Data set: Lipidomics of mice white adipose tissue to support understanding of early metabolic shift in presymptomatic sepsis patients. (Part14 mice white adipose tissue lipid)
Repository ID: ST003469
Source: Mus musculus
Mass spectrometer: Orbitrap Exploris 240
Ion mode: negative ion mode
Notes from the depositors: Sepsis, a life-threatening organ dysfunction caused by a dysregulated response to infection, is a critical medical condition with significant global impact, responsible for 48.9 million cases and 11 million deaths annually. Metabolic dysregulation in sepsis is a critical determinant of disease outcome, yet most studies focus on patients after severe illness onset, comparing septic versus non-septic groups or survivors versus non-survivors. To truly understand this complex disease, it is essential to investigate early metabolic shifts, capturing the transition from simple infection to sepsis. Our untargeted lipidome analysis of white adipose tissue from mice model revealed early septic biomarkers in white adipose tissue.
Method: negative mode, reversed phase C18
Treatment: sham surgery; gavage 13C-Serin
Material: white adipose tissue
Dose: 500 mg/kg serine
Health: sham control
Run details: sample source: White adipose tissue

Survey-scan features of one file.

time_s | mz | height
397 | 221.025 | 1.5e6
398 | 249.978 | 3.3e6
398 | 235.926 | 2.0e6
398 | 311.169 | 1.9e6
398 | 325.184 | 1.8e6
398 | 566.246 | 1.4e6
398 | 225.897 | 1.3e6
398 | 352.853 | 1.1e6
398 | 556.218 | 5.4e6
398 | 239.949 | 1.4e6
399 | 206.973 | 1.1e7
399 | 547.322 | 3.5e6
399 | 531.350 | 2.4e6
399 | 610.254 | 2.1e6
399 | 744.497 | 1.9e6
399 | 486.280 | 1.0e6
400 | 591.329 | 2.7e6
400 | 421.226 | 1.7e6
401 | 694.481 | 8.5e6
404 | 747.565 | 8.6e6
404 | 826.560 | 1.4e6
406 | 909.549 | 1.2e6
408 | 850.559 | 7.8e6
410 | 810.565 | 1.1e6
410 | 893.155 | 1.3e6
412 | 750.528 | 2.9e6
413 | 746.512 | 1.2e6
418 | 760.555 | 1.4e6
418 | 782.637 | 1.3e6
419 | 876.575 | 1.8e6
423 | 834.528 | 3.4e6
426 | 670.481 | 1.4e6
429 | 776.544 | 1.6e7
429 | 844.531 | 1.2e6
430 | 572.489 | 2.3e6
430 | 732.497 | 1.6e6
430 | 562.461 | 1.0e6
431 | 585.329 | 1.7e6
431 | 640.476 | 1.9e6
433 | 953.536 | 1.2e6
435 | 885.549 | 2.1e7
438 | 826.560 | 3.0e7
438 | 762.507 | 8.5e6
438 | 894.546 | 1.6e6
438 | 956.517 | 1.0e6
440 | 670.481 | 2.2e6
440 | 652.477 | 1.3e6
441 | 584.489 | 2.1e6
443 | 720.497 | 2.1e6
448 | 747.517 | 2.5e6
448 | 749.582 | 1.2e6
451 | 743.139 | 2.4e7
451 | 852.575 | 7.1e6
451 | 833.188 | 2.0e6
451 | 202.079 | 1.1e6
451 | 869.165 | 1.1e6
451 | 788.523 | 6.5e6
451 | 789.144 | 1.3e6
452 | 817.156 | 1.8e6
453 | 810.528 | 2.8e6
453 | 803.196 | 1.5e6
453 | 804.197 | 1.3e6
453 | 805.195 | 1.1e6
456 | 802.560 | 2.8e7
456 | 932.517 | 1.0e6
457 | 870.547 | 2.0e6
457 | 902.113 | 1.0e6
458 | 667.141 | 1.0e7
458 | 595.101 | 2.5e6
460 | 780.576 | 1.6e6
461 | 688.492 | 1.4e6
465 | 708.497 | 1.9e6
470 | 786.528 | 1.4e6
470 | 743.139 | 1.3e6
470 | 896.562 | 1.0e6
470 | 828.575 | 1.3e7
472 | 738.507 | 9.1e6
474 | 764.545 | 1.4e6
477 | 714.507 | 2.5e6
477 | 746.512 | 1.3e6
480 | 1040.122 | 5.9e6
480 | 1032.091 | 3.9e6
480 | 1030.093 | 2.8e6
481 | 968.223 | 1.5e6
482 | 1019.221 | 1.1e6
482 | 951.233 | 3.7e7
482 | 313.078 | 1.4e7
482 | 239.060 | 9.6e6
482 | 1042.120 | 6.1e6
482 | 1021.196 | 5.6e6
482 | 941.205 | 2.4e6
482 | 202.079 | 2.0e6
482 | 387.097 | 1.9e6
483 | 802.560 | 1.2e7
483 | 1050.150 | 5.5e6
483 | 223.028 | 5.5e6
483 | 297.047 | 1.5e6
483 | 240.059 | 1.1e6
483 | 241.056 | 1.0e6
483 | 870.547 | 1.0e6
483 | 760.549 | 1.3e6
483 | 461.116 | 1.0e6
485 | 1054.149 | 1.3e6
486 | 764.523 | 8.0e6
486 | 736.550 | 2.1e6
487 | 797.604 | 5.8e6
489 | 743.139 | 3.1e7
489 | 789.144 | 2.5e6
490 | 833.188 | 3.6e6
491 | 714.508 | 2.7e6
491 | 790.561 | 4.8e6
491 | 810.565 | 2.1e6
493 | 828.575 | 4.2e6
495 | 722.513 | 1.3e6
495 | 667.141 | 1.6e6
496 | 746.512 | 2.5e7
497 | 814.500 | 1.6e6
497 | 876.470 | 1.1e6
498 | 568.494 | 1.2e6
506 | 740.523 | 4.4e6
507 | 812.543 | 1.3e6
509 | 666.492 | 2.2e7
509 | 588.476 | 1.3e7
509 | 615.495 | 9.3e6
509 | 816.575 | 1.1e6
510 | 598.505 | 2.2e7
510 | 552.499 | 5.5e6
510 | 677.364 | 3.8e6
510 | 687.393 | 3.2e6
510 | 697.422 | 2.0e6
510 | 772.528 | 1.4e6
510 | 611.482 | 1.0e6
511 | 713.341 | 1.5e6
515 | 722.512 | 1.7e6
515 | 762.565 | 1.5e6
518 | 812.581 | 1.8e6
520 | 748.528 | 2.7e6
521 | 714.507 | 1.4e6
528 | 672.497 | 4.5e6
529 | 838.596 | 1.1e6
532 | 740.523 | 1.0e6
537 | 790.500 | 2.2e6
537 | 722.512 | 3.5e7
537 | 692.508 | 1.5e6
537 | 852.470 | 1.4e6
538 | 854.591 | 2.0e6
541 | 878.590 | 2.9e6
542 | 817.157 | 1.4e6
546 | 748.528 | 4.8e6
547 | 778.560 | 1.6e7
548 | 846.547 | 1.3e6
554 | 838.559 | 1.6e6
562 | 698.512 | 2.0e6
562 | 873.566 | 1.7e6
562 | 724.528 | 1.0e6
565 | 794.547 | 1.2e6
566 | 202.079 | 1.1e6
566 | 804.576 | 1.1e8
571 | 872.562 | 3.5e6
571 | 817.157 | 2.1e6
571 | 934.533 | 1.9e6
573 | 206.973 | 5.1e6
574 | 600.521 | 3.7e6
575 | 668.508 | 1.2e6
579 | 582.510 | 9.6e6
579 | 650.497 | 2.7e6
579 | 572.481 | 1.8e6
579 | 766.539 | 1.5e6
579 | 599.500 | 1.1e6
579 | 788.544 | 2.3e6
579 | 671.398 | 1.3e6
579 | 681.427 | 1.1e6
582 | 922.578 | 1.1e6
582 | 854.591 | 1.7e7
584 | 830.591 | 1.4e7
584 | 790.539 | 8.1e6
584 | 898.578 | 9.9e5
588 | 803.105 | 1.3e6
601 | 748.528 | 1.1e6
608 | 830.591 | 1.1e7
608 | 965.194 | 2.0e6
608 | 893.155 | 1.0e6
612 | 716.523 | 1.4e7
612 | 784.510 | 1.1e6
615 | 1025.161 | 1.3e6
627 | 743.139 | 2.4e6
628 | 202.079 | 1.4e6
629 | 766.539 | 2.5e7
629 | 239.060 | 6.2e6
629 | 1114.140 | 4.2e6
629 | 1095.217 | 3.1e6
629 | 1017.222 | 2.6e6
629 | 1016.224 | 2.0e6
629 | 834.526 | 1.8e6
629 | 1031.248 | 1.7e6
629 | 818.591 | 1.5e6
629 | 1116.139 | 4.8e6
629 | 1124.169 | 3.7e6
629 | 1109.108 | 1.2e6
629 | 896.496 | 1.1e6
